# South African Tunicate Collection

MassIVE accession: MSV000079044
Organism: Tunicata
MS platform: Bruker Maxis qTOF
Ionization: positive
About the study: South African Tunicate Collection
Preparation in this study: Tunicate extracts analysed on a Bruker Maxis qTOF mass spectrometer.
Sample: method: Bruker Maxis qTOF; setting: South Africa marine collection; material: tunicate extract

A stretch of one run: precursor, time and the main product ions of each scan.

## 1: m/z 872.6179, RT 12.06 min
{"mass_to_charge": [169.060, 259.097, 261.107, 277.114, 289.208, 290.197, 305.102, 316.157, 323.111, 324.113, 344.151, 361.156, 362.160, 363.168, 420.201, 532.327, 699.471, 700.466, 703.431, 704.448, 760.496, 763.464, 795.611, 812.602, 813.598, 814.594, 815.552, 816.567, 829.778, 869.559, 870.603, 872.621],
 "abundance": [5, 3, 10, 3, 5, 4, 13, 4, 11, 10, 3, 3, 11, 4, 3, 6, 5, 5, 9, 4, 5, 5, 4, 5, 8, 4, 5, 4, 5, 4, 28, 100]}

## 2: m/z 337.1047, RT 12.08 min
{"mass_to_charge": [293.175, 303.304, 335.188, 335.218, 337.106],
 "abundance": [4, 4, 4, 5, 100]}

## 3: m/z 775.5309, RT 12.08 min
{"mass_to_charge": [175.104, 184.077, 193.102, 213.143, 221.081, 239.092, 265.074, 267.088, 268.083, 269.091, 285.098, 305.170, 335.226, 341.172, 453.281, 551.277, 553.305, 555.358, 589.328, 605.422, 607.337, 608.344, 614.573, 663.404, 664.411, 665.443, 666.428, 717.530, 720.460, 757.648, 772.566, 773.432, 773.507, 775.533],
 "abundance": [5, 6, 4, 5, 9, 4, 7, 12, 3, 3, 13, 7, 3, 3, 3, 5, 3, 5, 5, 6, 5, 3, 3, 12, 12, 8, 5, 6, 3, 4, 4, 3, 3, 100]}

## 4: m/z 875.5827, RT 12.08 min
{"mass_to_charge": [215.049, 233.123, 259.095, 277.106, 278.110, 290.180, 292.873, 305.103, 306.103, 312.295, 316.154, 323.111, 324.126, 325.125, 342.033, 352.182, 362.159, 374.197, 379.164, 420.208, 445.261, 588.351, 644.459, 648.351, 700.475, 703.441, 760.511, 812.603, 813.598, 815.561, 817.572, 834.662, 871.609, 872.622, 873.627, 875.585],
 "abundance": [4, 5, 11, 7, 5, 5, 5, 14, 5, 6, 6, 22, 8, 4, 5, 4, 5, 8, 4, 5, 5, 4, 5, 4, 5, 5, 4, 4, 7, 16, 7, 4, 13, 66, 44, 100]}

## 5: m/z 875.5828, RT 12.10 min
{"mass_to_charge": [214.160, 259.099, 261.112, 275.148, 277.109, 278.114, 288.164, 305.102, 306.105, 323.115, 324.116, 344.151, 362.163, 374.188, 420.203, 421.202, 433.252, 531.295, 588.351, 591.328, 643.430, 700.466, 703.440, 704.441, 705.438, 759.487, 760.493, 763.468, 812.602, 813.601, 815.565, 816.569, 817.585, 872.623, 873.628, 875.586],
 "abundance": [3, 11, 5, 3, 10, 3, 3, 12, 4, 29, 8, 3, 8, 3, 7, 4, 4, 4, 5, 3, 3, 6, 6, 5, 6, 3, 5, 6, 6, 6, 19, 6, 3, 65, 34, 100]}

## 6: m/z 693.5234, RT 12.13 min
{"mass_to_charge": [160.123, 319.147, 330.315, 361.336, 373.318, 411.274, 412.279, 606.443, 659.605, 689.503, 690.576, 690.651, 691.447, 691.619, 693.525],
 "abundance": [7, 6, 5, 5, 5, 6, 7, 4, 6, 5, 7, 9, 9, 5, 100]}

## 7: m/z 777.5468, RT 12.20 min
{"mass_to_charge": [60.943, 184.070, 214.161, 215.111, 221.083, 222.084, 223.102, 237.088, 237.131, 244.144, 247.058, 249.079, 265.073, 267.089, 268.085, 269.098, 272.208, 279.096, 285.094, 301.213, 491.255, 493.266, 605.408, 635.409, 663.406, 664.422, 665.422, 666.420, 717.530, 718.544, 773.568, 774.689, 774.823, 775.535, 775.633, 777.549],
 "abundance": [8, 5, 9, 8, 13, 5, 7, 6, 6, 7, 6, 18, 20, 31, 9, 7, 8, 7, 17, 5, 6, 7, 5, 7, 20, 13, 10, 6, 7, 8, 7, 8, 5, 55, 10, 100]}

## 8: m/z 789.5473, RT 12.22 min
{"mass_to_charge": [184.111, 194.128, 207.100, 235.097, 251.106, 279.088, 297.098, 305.213, 317.177, 330.170, 349.176, 390.341, 393.155, 465.248, 505.277, 547.298, 548.398, 617.403, 618.398, 621.359, 641.470, 674.465, 676.482, 677.425, 678.443, 679.464, 729.522, 730.542, 733.475, 778.508, 785.569, 786.054, 786.589, 787.593, 787.819, 789.551],
 "abundance": [3, 3, 3, 9, 4, 13, 5, 3, 3, 3, 3, 3, 6, 4, 5, 4, 7, 5, 5, 4, 3, 11, 4, 21, 9, 4, 11, 4, 3, 3, 5, 5, 20, 19, 4, 100]}

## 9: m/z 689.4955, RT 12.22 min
{"mass_to_charge": [328.300, 328.332, 401.348, 465.248, 466.249, 577.372, 578.373, 579.380, 584.497, 671.638, 686.443, 686.528, 687.445, 687.521, 689.501],
 "abundance": [4, 4, 4, 15, 7, 24, 7, 6, 6, 4, 9, 4, 10, 25, 100]}

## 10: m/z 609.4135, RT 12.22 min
{"mass_to_charge": [276.279, 288.277, 369.211, 441.232, 606.421, 606.488, 607.466, 609.419],
 "abundance": [5, 5, 7, 5, 4, 6, 3, 100]}

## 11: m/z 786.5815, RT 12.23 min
{"mass_to_charge": [122.097, 131.088, 150.096, 179.114, 184.072, 217.095, 235.099, 236.100, 251.086, 279.087, 297.102, 435.166, 449.225, 465.250, 505.277, 506.320, 518.361, 547.294, 548.386, 560.319, 565.301, 566.303, 602.554, 603.548, 604.441, 672.456, 673.462, 674.459, 677.428, 678.443, 679.450, 729.541, 752.620, 777.083, 784.573, 786.591],
 "abundance": [16, 9, 6, 9, 10, 6, 11, 9, 6, 52, 18, 9, 7, 10, 13, 6, 10, 7, 10, 9, 7, 11, 7, 7, 7, 9, 15, 16, 48, 24, 9, 19, 8, 9, 27, 100]}

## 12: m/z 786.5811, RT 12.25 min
{"mass_to_charge": [122.094, 233.082, 235.100, 251.089, 261.079, 279.087, 280.095, 280.155, 293.176, 297.096, 305.220, 317.182, 347.236, 353.158, 367.200, 476.663, 505.274, 565.297, 566.297, 611.433, 617.406, 618.413, 621.348, 672.433, 673.453, 674.456, 675.462, 677.427, 678.431, 679.427, 729.535, 730.534, 731.539, 782.916, 784.566, 786.583],
 "abundance": [12, 8, 15, 9, 10, 44, 17, 8, 8, 19, 8, 7, 7, 15, 9, 8, 17, 22, 9, 10, 25, 9, 10, 12, 11, 27, 12, 60, 30, 10, 27, 21, 9, 10, 21, 100]}

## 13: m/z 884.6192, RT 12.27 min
{"mass_to_charge": [122.093, 207.136, 282.143, 284.168, 300.158, 302.173, 303.188, 312.161, 328.154, 329.152, 330.171, 346.163, 347.182, 356.150, 357.147, 374.163, 392.164, 443.248, 448.236, 565.291, 581.290, 583.886, 712.466, 713.472, 769.530, 772.497, 773.454, 824.603, 825.594, 826.592, 880.873, 881.542, 882.244, 882.544, 882.597, 884.618],
 "abundance": [8, 4, 5, 8, 4, 6, 7, 3, 7, 4, 6, 7, 4, 8, 5, 16, 9, 3, 9, 3, 4, 5, 11, 5, 4, 5, 3, 14, 5, 4, 4, 5, 3, 3, 5, 100]}

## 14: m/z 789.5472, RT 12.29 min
{"mass_to_charge": [189.091, 205.088, 207.101, 208.104, 217.086, 218.088, 233.081, 235.097, 236.099, 251.094, 252.090, 261.078, 279.087, 280.091, 297.098, 298.101, 305.175, 353.162, 403.290, 505.278, 506.283, 565.299, 566.293, 617.403, 618.406, 619.410, 673.466, 674.459, 677.422, 678.431, 729.528, 730.531, 731.533, 786.583, 787.588, 789.549],
 "abundance": [2, 1, 4, 1, 2, 1, 3, 6, 2, 3, 1, 3, 23, 5, 5, 2, 1, 2, 1, 2, 2, 2, 1, 9, 3, 1, 1, 4, 8, 3, 14, 7, 2, 8, 6, 100]}

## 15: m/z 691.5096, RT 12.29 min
{"mass_to_charge": [292.116, 350.925, 355.145, 449.244, 465.249, 466.249, 467.263, 468.268, 524.375, 577.368, 579.382, 580.389, 613.510, 635.449, 686.980, 688.486, 689.495, 691.512],
 "abundance": [2, 3, 2, 5, 3, 2, 6, 5, 2, 19, 22, 7, 2, 2, 3, 2, 42, 100]}

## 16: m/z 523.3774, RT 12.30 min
{"mass_to_charge": [206.125, 523.380],
 "abundance": [6, 100]}

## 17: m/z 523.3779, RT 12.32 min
{"mass_to_charge": [520.426, 521.288, 523.380],
 "abundance": [8, 5, 100]}

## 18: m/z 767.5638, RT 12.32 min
{"mass_to_charge": [159.098, 161.094, 173.058, 174.129, 189.095, 205.090, 207.104, 217.089, 219.068, 233.082, 235.096, 236.103, 244.136, 246.149, 251.090, 261.076, 262.080, 272.128, 279.086, 294.137, 297.099, 317.146, 335.223, 353.160, 354.164, 372.916, 391.281, 409.222, 465.285, 483.294, 484.296, 519.364, 521.348, 595.419, 707.545, 765.517],
 "abundance": [9, 9, 8, 8, 21, 10, 37, 11, 8, 14, 19, 10, 6, 11, 21, 25, 7, 11, 70, 8, 29, 7, 16, 100, 14, 8, 8, 8, 22, 6, 7, 13, 7, 29, 10, 8]}

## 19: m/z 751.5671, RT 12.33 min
{"mass_to_charge": [278.130, 304.118, 469.308, 645.446, 693.358, 709.378, 709.527, 710.377, 711.380, 712.391, 713.370, 747.714, 748.543, 749.442, 749.552, 749.679, 751.568],
 "abundance": [8, 5, 6, 8, 9, 34, 6, 14, 14, 6, 6, 10, 6, 7, 13, 6, 100]}

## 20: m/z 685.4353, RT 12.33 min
{"mass_to_charge": [221.046, 223.056, 241.072, 315.141, 372.213, 403.274, 447.241, 465.256, 466.247, 483.347, 521.306, 525.420, 577.368, 578.366, 668.596, 681.540, 682.606, 682.682, 683.583, 685.432],
 "abundance": [49, 15, 39, 15, 24, 15, 26, 29, 14, 22, 17, 15, 100, 40, 14, 17, 14, 24, 32, 77]}

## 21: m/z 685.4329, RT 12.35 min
{"mass_to_charge": [95.088, 133.099, 179.042, 221.044, 223.060, 241.070, 297.137, 315.145, 353.123, 385.295, 403.260, 427.279, 447.224, 465.248, 466.248, 533.378, 577.374, 578.375, 579.381, 669.537, 682.607, 683.341, 683.450, 683.621, 685.431],
 "abundance": [32, 39, 28, 22, 27, 52, 24, 23, 21, 32, 24, 38, 23, 66, 21, 21, 84, 35, 22, 32, 21, 26, 40, 38, 100]}

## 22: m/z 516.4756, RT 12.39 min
{"mass_to_charge": [95.084, 129.992, 151.125, 349.282, 349.321, 514.474, 516.477],
 "abundance": [8, 7, 8, 5, 8, 5, 100]}

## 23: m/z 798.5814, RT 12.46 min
{"mass_to_charge": [190.118, 205.098, 223.093, 243.181, 301.216, 311.079, 313.094, 340.191, 575.338, 686.460, 687.451, 687.521, 688.464, 789.258, 795.587, 796.601, 798.581],
 "abundance": [5, 5, 4, 5, 3, 5, 5, 5, 5, 11, 13, 6, 9, 6, 5, 10, 100]}

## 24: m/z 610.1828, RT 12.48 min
{"mass_to_charge": [147.067, 148.064, 149.045, 150.046, 167.057, 221.084, 225.044, 239.095, 240.097, 241.094, 267.001, 267.999, 268.993, 269.980, 281.052, 282.055, 285.011, 286.007, 287.006, 288.013, 299.061, 300.062, 301.059, 344.974, 345.978, 355.069, 356.068, 357.068, 371.095, 373.083, 400.983, 401.983, 418.993, 419.992, 420.984, 610.180],
 "abundance": [18, 8, 32, 7, 10, 37, 10, 35, 11, 10, 18, 7, 8, 7, 18, 8, 34, 21, 23, 9, 34, 18, 12, 9, 11, 100, 36, 20, 6, 9, 22, 8, 15, 6, 7, 56]}

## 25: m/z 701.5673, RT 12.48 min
{"mass_to_charge": [107.892, 295.276, 415.995, 479.255, 480.247, 481.265, 591.378, 592.382, 593.391, 677.477, 699.604, 701.566],
 "abundance": [7, 6, 6, 6, 5, 7, 17, 16, 4, 7, 9, 100]}

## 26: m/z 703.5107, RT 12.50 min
{"mass_to_charge": [109.102, 207.136, 216.189, 261.178, 349.123, 350.117, 367.133, 423.180, 449.070, 461.250, 462.238, 479.259, 480.266, 535.315, 591.385, 592.389, 593.388, 593.486, 645.515, 700.661, 701.562, 701.655, 703.508],
 "abundance": [1, 1, 1, 1, 1, 1, 3, 1, 1, 2, 1, 13, 4, 2, 23, 10, 4, 1, 1, 1, 10, 2, 100]}

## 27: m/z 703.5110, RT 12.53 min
{"mass_to_charge": [163.077, 279.161, 279.197, 325.211, 349.129, 367.136, 423.200, 461.253, 462.256, 463.259, 479.261, 480.260, 481.260, 497.912, 517.317, 518.320, 535.322, 587.514, 591.386, 591.496, 592.388, 593.391, 594.411, 649.460, 701.479, 701.559, 701.660, 703.509],
 "abundance": [1, 1, 1, 1, 1, 2, 1, 2, 1, 1, 9, 4, 1, 1, 2, 1, 1, 1, 28, 1, 11, 3, 1, 1, 1, 2, 1, 100]}

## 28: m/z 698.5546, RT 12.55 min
{"mass_to_charge": [161.057, 163.075, 181.051, 182.054, 207.066, 207.087, 209.082, 225.082, 235.059, 253.073, 255.080, 271.083, 309.141, 327.149, 335.211, 349.118, 367.129, 439.270, 440.269, 461.251, 479.263, 495.329, 517.307, 551.401, 552.402, 563.390, 591.388, 592.407, 607.461, 647.440, 681.555, 694.662, 696.631],
 "abundance": [4, 6, 16, 4, 9, 5, 10, 4, 12, 20, 4, 6, 6, 4, 4, 8, 10, 17, 6, 11, 57, 14, 6, 13, 13, 4, 100, 7, 3, 8, 7, 3, 6]}

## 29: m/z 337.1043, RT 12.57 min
{"mass_to_charge": [256.259, 337.104],
 "abundance": [5, 100]}

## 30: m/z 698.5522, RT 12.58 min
{"mass_to_charge": [95.088, 119.084, 136.085, 153.058, 163.082, 181.051, 182.052, 207.065, 209.083, 225.073, 235.059, 253.071, 271.083, 272.098, 309.127, 327.147, 335.220, 349.125, 367.141, 383.208, 384.230, 404.665, 439.274, 440.268, 461.247, 479.262, 495.337, 517.304, 535.315, 551.395, 580.744, 591.389, 591.496, 592.386, 681.521],
 "abundance": [5, 5, 8, 5, 7, 12, 4, 4, 7, 4, 19, 15, 4, 5, 4, 8, 4, 6, 4, 7, 5, 6, 15, 6, 6, 42, 6, 3, 4, 7, 5, 100, 4, 6, 4]}

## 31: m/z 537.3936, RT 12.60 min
{"mass_to_charge": [369.205, 537.393],
 "abundance": [4, 100]}

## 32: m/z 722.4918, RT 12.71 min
{"mass_to_charge": [307.117, 363.177, 383.145, 384.141, 439.202, 440.209, 441.218, 490.533, 495.266, 495.421, 496.270, 496.412, 497.274, 498.272, 549.638, 551.328, 552.333, 553.336, 607.391, 608.395, 609.401, 609.508, 663.454, 663.733, 664.456, 665.461, 666.469, 668.035, 684.682, 685.438, 685.765, 686.439, 686.523, 687.427, 703.435, 718.542],
 "abundance": [2, 2, 2, 2, 19, 5, 3, 1, 62, 1, 25, 1, 4, 1, 1, 38, 18, 5, 17, 7, 3, 2, 79, 2, 57, 16, 4, 2, 1, 100, 1, 41, 2, 2, 2, 1]}

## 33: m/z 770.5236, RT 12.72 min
{"mass_to_charge": [108.082, 109.078, 439.210, 496.283, 537.410, 551.324, 663.448, 664.458, 725.384, 727.380, 728.369, 770.528],
 "abundance": [100, 20, 9, 8, 8, 7, 15, 14, 6, 5, 9, 8]}

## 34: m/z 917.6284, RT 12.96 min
{"mass_to_charge": [171.067, 190.126, 231.106, 261.114, 291.080, 293.104, 305.104, 311.113, 315.086, 333.096, 351.109, 402.190, 407.179, 414.250, 633.349, 745.490, 746.480, 801.539, 802.555, 803.541, 805.495, 857.605, 858.607, 859.633, 860.590, 913.661, 913.729, 914.663, 915.665, 917.630],
 "abundance": [5, 4, 4, 4, 4, 7, 5, 4, 4, 7, 11, 4, 5, 6, 5, 7, 4, 4, 6, 4, 6, 10, 6, 8, 6, 7, 4, 19, 12, 100]}

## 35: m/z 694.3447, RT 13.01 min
{"mass_to_charge": [330.312, 331.323, 597.240, 637.290, 638.285, 639.286, 640.335, 653.318, 654.322, 655.316, 656.322, 657.328, 691.485, 691.617, 692.452, 692.675],
 "abundance": [10, 6, 5, 14, 9, 8, 6, 100, 46, 44, 31, 7, 6, 7, 7, 21]}

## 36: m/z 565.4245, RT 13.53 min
{"mass_to_charge": [282.276, 300.288, 310.312, 327.332, 387.134, 535.883, 562.395, 565.423],
 "abundance": [6, 7, 11, 5, 7, 7, 11, 100]}

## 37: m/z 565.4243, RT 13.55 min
{"mass_to_charge": [282.281, 310.310, 562.395, 563.384, 565.424],
 "abundance": [7, 12, 13, 5, 100]}

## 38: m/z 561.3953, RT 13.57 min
{"mass_to_charge": [105.996, 282.275, 329.212, 558.428, 559.380, 559.519, 561.395],
 "abundance": [26, 22, 37, 32, 29, 20, 100]}

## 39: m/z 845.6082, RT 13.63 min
{"mass_to_charge": [250.939, 251.087, 252.085, 279.086, 280.092, 297.100, 361.247, 389.269, 509.270, 561.342, 622.354, 673.454, 697.626, 733.480, 734.490, 785.585, 786.592, 842.644, 843.644, 845.607],
 "abundance": [4, 6, 4, 12, 4, 6, 5, 4, 4, 7, 4, 18, 5, 16, 6, 9, 9, 12, 11, 100]}

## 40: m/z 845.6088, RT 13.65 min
{"mass_to_charge": [145.069, 161.097, 206.095, 207.101, 208.123, 216.066, 217.084, 233.082, 235.097, 251.092, 261.076, 264.271, 279.087, 280.087, 297.096, 298.099, 449.154, 509.233, 561.350, 621.360, 673.457, 673.675, 674.471, 675.455, 730.516, 731.531, 733.483, 734.481, 735.483, 785.585, 786.590, 787.589, 842.641, 843.560, 843.638, 845.606],
 "abundance": [2, 3, 2, 7, 2, 2, 5, 5, 7, 3, 2, 2, 17, 5, 10, 3, 2, 2, 3, 3, 11, 2, 4, 2, 3, 4, 10, 5, 2, 10, 7, 3, 11, 3, 10, 100]}
